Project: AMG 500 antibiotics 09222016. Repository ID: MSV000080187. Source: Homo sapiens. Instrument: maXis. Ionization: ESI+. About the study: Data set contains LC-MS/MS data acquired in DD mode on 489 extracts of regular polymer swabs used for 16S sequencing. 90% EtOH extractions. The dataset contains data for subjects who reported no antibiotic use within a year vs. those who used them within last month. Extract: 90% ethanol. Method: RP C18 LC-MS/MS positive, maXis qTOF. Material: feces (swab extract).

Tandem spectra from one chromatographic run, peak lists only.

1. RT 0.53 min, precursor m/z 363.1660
363.1649	100
305.1600	14
306.1627	1
299.0341	1
86.0368	1
174.9872	1
298.1698	1
316.1484	1
217.8629	1
256.9792	1
297.1441	1
148.9908	1
264.9917	1
139.9796	1
223.0229	1
107.9531	1
177.0589	1
193.0195	1
215.0545	1
259.0832	1
361.2014	1
228.9570	1
307.9117	1

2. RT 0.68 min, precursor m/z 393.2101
393.2102	100
306.0450	1
347.1826	1
181.0399	1
375.1618	1
186.0198	1
293.0761	1
89.0584	1
167.0363	1
177.0440	1
193.0127	1
151.0237	1
216.1073	1
221.0780	1
389.2184	1
371.1969	1
180.0026	1
84.0821	1
174.9817	1
173.1105	1
211.0329	1
275.0731	1
193.9918	1
314.1132	1
146.9741	1
264.0923	1
391.2015	1
204.0463	1
205.0207	1
391.1785	1
311.9968	1
149.0292	1
215.0847	1
335.1027	1
367.9174	1
375.3001	1

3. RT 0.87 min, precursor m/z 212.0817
212.0818	100
207.0533	26
125.0954	15
161.0616	14
126.0496	13
183.0769	13
156.0408	11
200.0777	11
119.0022	11
138.0349	11
163.0337	11
176.1025	10
122.0415	9
148.0592	9
145.0166	9
151.1143	9
126.0966	9
105.0355	8
152.1115	8
176.9819	8
161.0022	8
79.0504	7
151.0094	6
205.9271	6
189.0440	4

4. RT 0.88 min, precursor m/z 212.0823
212.0836	100
161.0637	23
139.0500	18
147.9915	15
114.9738	14
148.0547	13
118.0784	11
126.0448	10
100.0297	9
138.0456	9
167.0701	8
178.9973	8
126.0918	8
204.9498	8
142.0378	6
205.0177	6
154.9783	6
89.0555	5
148.1760	5
181.0360	4

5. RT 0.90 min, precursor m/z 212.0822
212.0818	100
183.0792	23
193.0823	18
196.0039	12
168.9204	11
84.9566	11
125.0244	10
163.0301	10
209.0476	10
199.0694	9
201.8661	9
204.9729	9
145.0199	8
193.0004	8
113.9619	8
137.0119	7
174.0269	6
182.1942	5

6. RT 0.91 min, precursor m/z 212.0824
212.0821	100
183.0795	23
139.0525	19
174.0728	16
100.9880	15
183.9441	12
160.0550	12
190.0702	11
193.1182	11
207.0141	11
195.0603	10
186.9350	10
100.0281	8
148.0587	8
154.0899	8
126.0471	8
125.0559	8
207.0542	7
195.1187	7
165.9579	6
161.0577	5
184.9261	5
149.0623	4
209.9943	4

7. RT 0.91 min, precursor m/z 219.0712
219.0685	100
190.0656	59
168.0564	56
139.0549	54
134.0286	27
144.0350	26
125.0273	24
181.0368	18
148.9905	18
161.0658	18
115.0103	17
169.0527	17
194.9405	16
120.9801	16
130.0433	16
207.0554	15
140.0281	15
143.9979	14
82.0048	6
149.0290	6
208.0557	5

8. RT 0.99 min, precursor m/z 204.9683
119.0875	100
134.9807	100
131.0483	93
186.9572	76
103.0538	74
144.0263	70
129.0921	43
163.9405	41

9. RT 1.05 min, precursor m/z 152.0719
152.0716	100
124.0403	68
107.9589	8
125.9914	5

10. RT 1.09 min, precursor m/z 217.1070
217.1055	100
155.0716	15
180.1391	14
142.1249	14
152.0360	13
173.0824	13
172.0997	10
157.0673	10
174.9674	8
198.1545	8
137.1396	7
127.0939	7
132.0804	5

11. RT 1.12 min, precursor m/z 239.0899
239.0877	100
203.0817	20
208.0698	17
89.0587	13
233.9250	13
216.0348	12
170.9289	10
169.0390	5

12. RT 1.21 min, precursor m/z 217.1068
217.1049	100
89.0625	19
133.9288	11
132.9614	10
174.1926	9
199.1341	8
198.1886	7
163.1106	7
188.9216	7
173.0829	7
198.1526	6
83.0841	5
